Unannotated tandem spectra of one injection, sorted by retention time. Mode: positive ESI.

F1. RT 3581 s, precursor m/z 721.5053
"184.046","100"
"185.065","13"
"275.245","3"
"309.358","2"
"371.139","22"
"465.543","5"
"484.177","2"
"551.869","3"
"579.688","10"
"580.747","26"
"613.321","3"
"661.861","2"
"663.844","12"
"676.933","3"
"685.899","3"
"686.953","5"
"703.830","7"
"704.643","4"

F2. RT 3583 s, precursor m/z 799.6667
"184.061","100"
"185.029","10"
"659.719","9"
"741.636","18"
"757.645","19"
"782.832","27"

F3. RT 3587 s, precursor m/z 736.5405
"125.000","2"
"184.073","100"
"185.077","22"
"186.077","11"
"294.315","10"
"495.262","3"
"551.328","4"
"607.390","2"

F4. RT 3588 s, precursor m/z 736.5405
"184.081","93"
"185.083","23"
"186.123","7"
"294.360","15"
"378.335","2"
"551.605","6"
"594.929","2"
"595.700","8"
"607.447","5"
"612.705","18"
"663.565","100"
"664.646","2"
"676.857","5"
"677.622","4"
"701.818","7"
"717.693","2"
"718.742","20"
"719.661","12"

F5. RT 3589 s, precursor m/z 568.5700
"284.341","3"
"300.370","7"
"549.931","6"
"550.710","100"
"551.681","4"

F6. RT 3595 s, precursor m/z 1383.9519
"464.832","24"
"596.888","22"
"627.713","23"
"703.648","40"
"735.333","27"
"780.364","24"
"783.699","21"
"788.644","100"
"864.872","21"
"972.955","22"
"1087.040","27"
"1183.465","26"
"1243.437","27"
"1299.284","22"
"1308.964","62"
"1352.512","50"
"1365.879","21"
"1366.495","32"

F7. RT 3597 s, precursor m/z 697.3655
"305.283","18"
"311.348","3"
"323.311","100"
"340.025","25"
"566.678","22"
"580.783","5"
"640.596","2"
"641.625","5"
"678.719","13"
"679.807","28"
"680.428","66"

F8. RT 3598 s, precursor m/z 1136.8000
"309.373","96"
"328.259","27"
"376.410","30"
"398.249","25"
"716.051","27"
"756.679","32"
"778.572","24"
"813.372","25"
"852.629","30"
"952.911","28"
"975.047","55"
"997.056","38"
"1047.132","26"
"1058.851","56"
"1062.865","47"
"1094.746","40"
"1102.123","42"
"1119.503","100"

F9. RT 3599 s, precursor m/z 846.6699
"184.023","12"
"591.860","2"
"660.955","3"
"661.747","100"
"662.565","3"
"663.634","2"
"705.752","8"
"786.795","5"
"787.712","13"
"788.789","5"
"803.708","4"
"828.718","9"
"829.903","4"

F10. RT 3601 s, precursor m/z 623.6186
"123.117","25"
"249.187","25"
"264.267","48"
"281.295","40"
"282.278","100"
"283.798","30"
"299.304","41"
"300.290","52"
"310.308","60"
"327.337","43"
"370.374","26"
"438.435","24"
"468.837","23"
"495.243","71"
"511.259","98"
"565.573","34"
"567.327","41"
"605.604","52"

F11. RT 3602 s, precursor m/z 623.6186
"282.312","2"
"300.352","3"
"340.313","3"
"341.397","3"
"564.836","4"
"565.659","100"
"567.317","25"
"587.782","2"
"604.787","9"
"605.647","24"
"606.638","15"

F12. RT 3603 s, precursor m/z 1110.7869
"329.204","21"
"484.447","16"
"485.691","18"
"501.524","17"
"524.208","16"
"669.766","34"
"716.424","23"
"730.573","24"
"760.973","16"
"826.797","23"
"828.628","22"
"962.763","16"
"1051.124","56"
"1057.029","33"
"1065.899","23"
"1079.181","19"
"1081.705","23"
"1093.122","100"

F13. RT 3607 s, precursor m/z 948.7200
"604.876","8"
"605.836","13"
"606.804","17"
"623.557","5"
"624.717","8"
"768.849","3"
"888.992","2"
"891.007","2"
"913.553","2"
"930.844","100"
"931.871","7"

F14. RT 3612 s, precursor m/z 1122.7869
"283.327","66"
"309.346","100"
"310.371","37"
"311.309","43"
"339.372","66"
"498.555","34"
"512.685","38"
"784.943","35"
"796.592","35"
"815.991","39"
"824.772","44"
"1006.373","36"
"1021.072","26"
"1059.489","40"
"1062.764","28"
"1063.500","34"
"1090.962","57"
"1104.911","49"

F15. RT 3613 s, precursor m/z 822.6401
"184.061","65"
"637.655","3"
"639.692","5"
"681.698","100"
"682.356","5"
"762.744","10"
"763.702","69"
"779.619","3"

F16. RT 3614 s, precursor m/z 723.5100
"108.019","6"
"146.982","44"
"147.965","6"
"184.073","100"
"185.076","27"
"186.078","19"
"200.776","7"
"353.226","6"
"439.185","10"
"495.248","10"
"496.265","14"
"551.323","22"
"552.330","30"
"599.500","14"
"607.384","8"
"608.391","27"
"611.419","10"
"667.480","22"

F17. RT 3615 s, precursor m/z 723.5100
"184.070","14"
"185.055","4"
"364.282","4"
"517.471","3"
"577.824","3"
"591.771","3"
"598.732","3"
"599.633","33"
"607.676","5"
"608.640","4"
"625.595","6"
"663.016","9"
"663.698","69"
"664.612","100"
"667.711","28"
"704.822","11"
"705.686","36"
"706.604","24"

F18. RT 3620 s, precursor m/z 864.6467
"184.012","100"
"184.785","3"
"478.586","2"
"609.738","3"
"679.683","17"
"681.753","3"
"804.951","4"
"805.817","14"
"806.833","3"
"846.710","12"
"847.849","3"

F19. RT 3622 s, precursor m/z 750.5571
"95.085","7"
"105.070","7"
"119.085","6"
"133.100","7"
"184.073","100"
"185.077","24"
"186.076","9"
"240.182","7"
"250.214","6"
"278.808","6"
"361.270","17"
"364.259","10"
"387.288","38"
"485.818","7"
"490.273","6"
"549.385","7"
"551.313","7"
"697.344","6"

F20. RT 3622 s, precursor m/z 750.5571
"184.043","27"
"185.119","10"
"361.348","16"
"364.271","100"
"365.250","14"
"387.392","55"
"390.344","86"
"392.417","41"
"565.735","9"
"609.686","20"
"626.759","16"
"649.957","12"
"663.658","53"
"693.148","9"
"707.561","26"
"731.801","19"
"732.772","36"
"733.674","13"

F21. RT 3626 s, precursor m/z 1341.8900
"608.233","38"
"743.992","49"
"802.795","31"
"810.665","31"
"901.821","36"
"943.864","30"
"1062.144","34"
"1119.952","32"
"1166.504","34"
"1172.160","34"
"1264.877","47"
"1281.178","39"
"1282.585","51"
"1307.250","53"
"1310.987","40"
"1312.768","30"
"1323.474","65"
"1324.229","100"

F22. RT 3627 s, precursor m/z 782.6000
"95.086","5"
"121.101","4"
"146.982","16"
"164.008","4"
"184.073","89"
"264.268","12"
"294.315","5"
"295.319","5"
"389.305","52"
"390.308","100"
"391.312","68"
"392.292","12"
"393.296","18"
"394.298","10"
"577.517","7"
"599.500","15"
"602.586","4"
"723.489","9"

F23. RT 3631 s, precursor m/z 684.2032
"149.045","30"
"167.055","9"
"221.084","34"
"223.063","7"
"225.043","33"
"239.095","23"
"281.051","11"
"285.010","22"
"295.103","3"
"299.062","19"
"341.018","50"
"355.070","60"
"359.028","100"
"400.985","11"
"415.036","4"
"418.995","8"
"429.089","40"
"475.003","7"

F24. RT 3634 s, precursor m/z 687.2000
"149.045","58"
"221.084","50"
"225.043","44"
"341.017","33"
"342.018","43"
"343.015","48"
"344.016","34"
"355.069","41"
"356.070","56"
"357.067","59"
"358.068","47"
"359.028","67"
"360.029","89"
"361.026","100"
"362.026","75"
"430.088","27"
"431.086","36"
"432.086","41"

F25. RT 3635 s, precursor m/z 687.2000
"221.106","3"
"341.078","8"
"342.086","9"
"343.093","12"
"344.074","6"
"355.142","10"
"356.140","13"
"357.137","17"
"358.120","9"
"429.208","38"
"430.217","66"
"431.178","100"
"432.133","76"
"432.913","4"
"447.179","3"
"448.165","3"
"668.965","3"
"670.043","3"

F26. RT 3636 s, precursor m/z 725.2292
"361.350","26"
"362.343","7"
"364.309","100"
"365.320","16"
"451.377","6"
"601.633","11"
"608.876","12"
"627.714","24"
"664.596","8"
"665.677","17"
"666.685","24"
"669.658","13"
"681.555","14"
"682.699","6"
"689.705","6"
"706.676","30"
"707.750","35"
"708.711","7"

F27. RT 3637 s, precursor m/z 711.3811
"337.351","100"
"340.065","24"
"342.425","9"
"580.745","10"
"590.760","2"
"594.742","2"
"612.706","3"
"654.716","3"
"655.609","5"
"664.761","2"
"665.573","7"
"666.639","3"
"692.701","11"
"693.855","35"
"694.495","52"

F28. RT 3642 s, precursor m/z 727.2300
"363.354","11"
"364.354","11"
"365.324","9"
"414.358","11"
"585.711","8"
"595.829","11"
"596.738","48"
"609.795","35"
"625.827","15"
"628.671","20"
"629.767","9"
"667.567","11"
"668.700","15"
"670.678","8"
"683.663","100"
"684.648","49"
"708.760","27"
"709.696","65"

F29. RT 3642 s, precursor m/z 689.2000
"149.045","49"
"151.041","29"
"221.084","27"
"223.080","38"
"225.043","30"
"227.039","36"
"283.263","35"
"287.006","30"
"343.015","44"
"344.015","45"
"345.013","29"
"357.067","41"
"358.067","51"
"360.030","45"
"361.026","100"
"362.026","98"
"363.023","59"
"364.024","30"

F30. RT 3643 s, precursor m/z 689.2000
"255.270","8"
"283.297","17"
"311.340","9"
"343.084","12"
"344.080","11"
"345.088","7"
"357.158","17"
"358.126","16"
"359.139","11"
"429.203","8"
"430.194","20"
"431.189","65"
"432.195","100"
"433.177","82"
"434.162","59"
"633.571","69"
"670.785","7"
"671.792","15"

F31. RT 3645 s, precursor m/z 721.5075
"184.076","100"
"185.113","8"
"365.405","38"
"366.437","16"
"579.775","10"
"580.709","20"
"591.637","9"
"592.656","4"
"597.613","2"
"606.827","3"
"645.646","2"
"661.760","4"
"663.718","8"
"665.682","4"
"675.832","3"
"702.771","8"
"703.825","18"
"704.832","10"

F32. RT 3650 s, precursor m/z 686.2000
"149.045","49"
"221.084","46"
"225.043","48"
"239.095","31"
"285.009","25"
"299.062","21"
"341.017","46"
"342.018","27"
"343.015","45"
"355.070","54"
"356.070","30"
"357.067","60"
"359.028","93"
"360.029","52"
"361.026","100"
"429.088","21"
"430.088","16"
"431.086","46"

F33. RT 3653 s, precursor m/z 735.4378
"184.081","97"
"185.054","7"
"322.053","24"
"361.406","35"
"379.429","100"
"393.361","2"
"394.336","2"
"593.687","5"
"594.696","3"
"716.945","8"
"718.330","49"

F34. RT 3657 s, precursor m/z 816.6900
"125.000","4"
"184.073","100"
"185.077","28"
"186.078","17"

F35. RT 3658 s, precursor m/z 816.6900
"184.067","100"
"185.069","33"
"186.052","20"
"186.986","3"
"631.735","6"
"685.609","3"
"757.672","5"
"773.715","3"
"797.947","3"
"798.856","39"
"799.994","3"

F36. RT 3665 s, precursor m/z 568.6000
"267.282","28"
"268.304","32"
"269.320","4"
"272.316","3"
"282.330","4"
"296.353","8"
"300.338","100"
"301.321","6"
"522.688","3"
"549.738","5"
"550.702","19"
"551.619","4"

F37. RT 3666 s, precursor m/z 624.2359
"147.065","2"
"149.045","51"
"167.055","16"
"207.032","5"
"209.012","3"
"221.084","100"
"225.043","89"
"227.022","4"
"239.095","65"
"281.051","22"
"295.103","47"
"299.062","43"
"313.113","9"
"355.070","10"
"359.028","5"
"369.122","18"

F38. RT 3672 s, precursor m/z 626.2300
"149.045","64"
"167.055","19"
"221.084","100"
"222.085","27"
"223.080","36"
"225.043","94"
"226.043","26"
"227.039","40"
"239.094","60"
"240.095","19"
"241.091","29"
"281.051","19"
"283.048","16"
"295.103","26"
"297.100","23"
"299.062","29"
"300.061","15"
"301.059","26"

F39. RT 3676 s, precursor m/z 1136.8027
"309.068","46"
"416.250","32"
"419.284","25"
"499.422","23"
"502.948","25"
"526.587","30"
"550.321","41"
"580.359","28"
"725.309","27"
"833.374","80"
"851.734","32"
"852.780","72"
"1049.384","42"
"1059.550","21"
"1073.071","30"
"1078.032","22"
"1079.392","23"
"1119.063","100"

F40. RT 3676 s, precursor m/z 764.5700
"184.073","100"
"185.077","24"
"186.077","11"

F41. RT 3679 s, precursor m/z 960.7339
"618.719","36"
"636.634","10"
"780.808","2"
"798.806","3"
"925.999","2"
"942.839","100"
"943.800","9"

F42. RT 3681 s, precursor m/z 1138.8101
"344.123","27"
"502.243","31"
"503.485","21"
"540.520","26"
"559.685","21"
"673.956","30"
"675.716","25"
"739.036","29"
"770.826","26"
"778.963","26"
"805.797","22"
"956.543","29"
"1009.120","33"
"1065.075","26"
"1080.937","34"
"1103.161","43"
"1121.067","100"
"1121.970","58"

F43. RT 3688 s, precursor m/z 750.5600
"125.000","2"
"146.982","6"
"184.073","100"
"185.077","25"
"186.077","9"
"626.583","37"

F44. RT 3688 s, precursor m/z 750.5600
"184.006","57"
"184.980","14"
"186.076","3"
"361.328","2"
"364.332","13"
"387.393","6"
"390.284","12"
"392.271","6"
"609.657","8"
"626.683","100"
"663.426","2"
"677.589","2"
"731.825","2"
"732.719","13"
"733.854","2"

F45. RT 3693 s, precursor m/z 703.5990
"183.999","79"
"339.341","7"
"340.304","9"
"364.276","32"
"365.271","37"
"390.331","5"
"391.366","7"
"392.337","3"
"503.534","3"
"586.760","3"
"643.664","9"
"645.722","8"
"647.566","26"
"667.721","9"
"671.896","4"
"684.905","19"
"685.757","100"
"686.647","14"

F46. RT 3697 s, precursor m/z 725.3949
"333.414","28"
"340.062","25"
"351.393","100"
"352.402","5"
"594.726","5"
"608.864","4"
"669.660","3"
"706.900","4"
"707.858","12"
"708.480","32"

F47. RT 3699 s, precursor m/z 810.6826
"125.000","2"
"146.982","17"
"184.073","100"
"605.548","6"
"626.583","3"
"627.590","29"
"751.587","14"

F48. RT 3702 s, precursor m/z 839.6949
"184.079","100"
"654.062","2"
"654.702","14"
"698.791","4"
"699.869","6"
"700.813","4"
"726.852","2"
"727.811","2"
"762.674","4"
"779.757","8"
"780.742","14"
"792.704","6"
"821.824","36"

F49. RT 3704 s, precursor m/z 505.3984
"109.085","57"
"111.028","43"
"123.166","66"
"137.106","50"
"151.136","100"
"165.185","48"
"253.279","55"
"281.225","63"
"351.383","48"
"407.478","43"
"417.288","67"
"446.691","51"
"447.519","88"
"449.510","70"
"473.484","40"
"486.702","93"
"488.438","100"
"497.044","51"

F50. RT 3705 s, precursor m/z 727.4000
"340.147","15"
"341.133","10"
"342.128","14"
"351.425","83"
"352.435","44"
"587.061","2"
"596.786","3"
"708.051","4"
"708.854","14"
"710.298","100"

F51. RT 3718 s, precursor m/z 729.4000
"297.290","4"
"341.096","5"
"342.091","23"
"343.054","5"
"351.411","25"
"352.412","54"
"390.336","20"
"455.351","5"
"597.853","9"
"612.755","8"
"641.533","5"
"669.643","11"
"670.660","7"
"692.712","5"
"697.771","5"
"710.630","40"
"711.620","100"
"712.483","56"

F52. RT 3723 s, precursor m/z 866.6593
"184.034","100"
"185.183","3"
"506.570","2"
"611.718","2"
"681.700","20"
"754.921","4"
"779.635","3"
"781.703","2"
"806.609","3"
"807.702","15"
"808.775","3"
"848.017","4"
"848.925","15"
"849.814","5"

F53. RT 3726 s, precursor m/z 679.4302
"95.087","4"
"105.077","3"
"106.892","5"
"133.085","4"
"162.988","3"
"184.073","13"
"280.832","3"
"366.350","3"
"390.110","3"
"418.057","4"
"455.181","14"
"511.243","100"
"549.304","5"
"564.999","3"
"567.357","10"
"592.230","4"
"605.377","10"
"608.008","3"

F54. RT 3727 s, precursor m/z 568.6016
"268.305","30"
"512.424","21"
"549.726","31"
"550.745","100"
"551.715","46"

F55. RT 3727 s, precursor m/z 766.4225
"95.085","3"
"133.086","3"
"146.982","2"
"164.008","4"
"184.073","50"
"185.077","3"
"186.078","3"
"236.237","6"
"252.268","11"
"264.268","100"
"282.279","8"
"367.357","3"
"389.305","2"
"574.583","2"
"586.591","2"
"588.608","5"
"604.599","3"
"625.516","8"

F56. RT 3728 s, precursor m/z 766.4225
"184.030","10"
"264.273","54"
"264.970","5"
"378.397","8"
"406.408","8"
"586.698","100"
"588.659","15"
"604.731","34"
"625.618","96"
"641.780","6"
"642.793","9"
"707.526","18"
"709.738","4"
"710.747","4"
"723.684","17"
"747.965","11"
"748.756","19"
"749.717","26"

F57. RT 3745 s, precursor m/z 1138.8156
"512.348","28"
"528.543","19"
"548.450","17"
"647.460","15"
"792.555","14"
"869.802","13"
"892.865","13"
"920.911","16"
"940.933","13"
"952.812","14"
"998.959","13"
"1011.040","13"
"1037.184","22"
"1075.315","13"
"1078.844","35"
"1103.043","26"
"1121.089","100"
"1136.672","19"

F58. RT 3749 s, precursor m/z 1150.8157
"505.526","14"
"521.262","14"
"526.812","15"
"529.215","14"
"545.479","14"
"548.503","72"
"628.359","19"
"662.656","17"
"706.839","17"
"728.537","14"
"848.783","17"
"908.899","14"
"1091.208","41"
"1092.837","14"
"1119.313","19"
"1133.004","100"
"1134.068","19"
"1140.594","24"

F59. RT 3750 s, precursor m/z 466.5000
"155.171","2"
"225.222","3"
"239.275","3"
"282.292","2"
"295.328","2"
"298.342","68"
"309.371","3"
"408.494","100"
"409.347","3"
"421.511","3"
"447.549","7"
"448.512","45"
"449.535","8"

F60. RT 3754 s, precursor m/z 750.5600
"146.981","2"
"184.073","100"
"185.077","26"
"186.077","11"
"626.583","10"

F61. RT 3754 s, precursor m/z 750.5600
"184.007","100"
"184.996","23"
"186.082","6"
"359.245","3"
"361.317","6"
"364.292","29"
"387.380","14"
"390.292","24"
"392.400","11"
"518.604","2"
"609.703","5"
"626.676","76"
"652.711","2"
"690.679","3"
"694.774","2"
"707.671","4"
"732.693","21"
"733.660","4"

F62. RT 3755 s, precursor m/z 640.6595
"284.329","2"
"299.370","3"
"312.364","3"
"440.530","5"
"492.730","3"
"524.655","9"
"538.692","8"
"552.711","7"
"566.706","3"
"604.751","6"
"622.793","100"
"623.745","3"

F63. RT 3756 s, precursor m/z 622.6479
"566.606","3"
"604.748","100"
"605.716","4"

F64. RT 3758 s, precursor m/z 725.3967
"333.384","23"
"340.046","25"
"351.374","100"
"361.343","3"
"364.295","10"
"365.352","2"
"594.872","4"
"608.840","3"
"627.632","3"
"666.586","4"
"669.726","7"
"706.839","12"
"708.267","71"
"709.116","4"

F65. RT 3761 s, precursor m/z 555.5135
"145.079","5"
"173.137","25"
"201.134","100"
"203.151","3"
"217.221","4"
"219.257","8"
"243.240","3"
"480.659","3"
"499.489","3"
"502.680","3"
"520.599","7"
"536.852","8"
"537.683","23"
"538.689","23"

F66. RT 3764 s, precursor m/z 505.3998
"109.094","4"
"123.144","4"
"125.101","4"
"137.057","5"
"151.149","12"
"165.100","4"
"179.144","4"
"193.161","5"
"253.181","5"
"281.239","5"
"295.290","3"
"337.397","5"
"351.410","6"
"393.475","5"
"435.481","4"
"445.349","5"
"487.504","100"
"488.520","14"

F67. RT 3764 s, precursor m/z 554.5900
"145.123","4"
"165.100","3"
"173.097","26"
"201.115","100"
"201.976","3"
"203.229","2"
"219.238","7"
"243.271","3"
"255.286","5"
"479.433","10"
"491.652","3"
"498.735","3"
"501.655","8"
"508.598","3"
"518.601","3"
"535.738","11"
"536.672","33"
"537.635","95"

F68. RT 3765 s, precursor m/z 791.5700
"184.050","43"
"184.983","11"
"186.144","2"
"605.671","11"
"606.688","100"
"607.357","3"
"650.783","5"
"667.748","5"
"773.961","4"

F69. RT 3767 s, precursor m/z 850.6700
"184.024","61"
"184.834","2"
"538.549","2"
"666.807","2"
"667.708","9"
"709.721","67"
"763.556","9"
"790.772","39"
"791.727","100"
"792.676","4"
"832.870","6"

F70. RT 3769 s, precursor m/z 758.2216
"149.045","64"
"167.055","20"
"184.073","61"
"221.084","36"
"225.043","34"
"239.095","23"
"281.051","57"
"285.009","17"
"299.062","100"
"326.965","5"
"341.018","36"
"344.976","22"
"355.070","40"
"359.029","76"
"400.985","4"
"415.036","49"
"429.089","14"
"475.003","6"

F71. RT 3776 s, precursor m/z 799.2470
"184.062","58"
"184.865","3"
"531.710","2"
"548.568","3"
"599.562","2"
"659.716","100"
"713.456","4"
"739.641","7"
"740.689","19"
"741.652","26"
"742.776","8"
"756.658","6"
"757.682","17"
"781.874","29"
"782.837","23"

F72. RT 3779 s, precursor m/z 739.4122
"340.009","18"
"347.358","27"
"365.376","100"
"370.445","49"
"378.388","3"
"608.771","18"
"622.832","3"
"641.634","2"
"680.747","2"
"681.751","2"
"683.742","3"
"720.748","6"
"721.880","32"
"722.512","44"

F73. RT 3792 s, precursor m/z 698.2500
"147.066","3"
"149.045","54"
"167.056","16"
"207.032","5"
"209.012","3"
"221.084","100"
"225.043","72"
"227.022","3"
"239.095","66"
"281.051","29"
"295.103","65"
"299.062","50"
"311.295","7"
"312.298","5"
"313.114","12"
"355.070","13"
"359.029","3"
"369.122","39"

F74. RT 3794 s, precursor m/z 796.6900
"184.073","15"
"252.269","14"
"253.272","12"
"254.275","3"
"264.269","100"
"265.272","96"
"266.275","27"
"282.279","12"
"283.282","12"
"284.286","4"
"369.392","3"
"604.629","2"
"616.632","4"
"617.641","3"
"618.646","8"
"634.641","5"
"796.689","2"

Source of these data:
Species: Homo sapiens
Mass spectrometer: LTQ Orbitrap Velos
Method: lipidomics LC-MS/MS, HSST3 column, positive mode
Material: primary lung fibroblasts
Time: 12 h
Treatment: icMERS-CoV infection
Title: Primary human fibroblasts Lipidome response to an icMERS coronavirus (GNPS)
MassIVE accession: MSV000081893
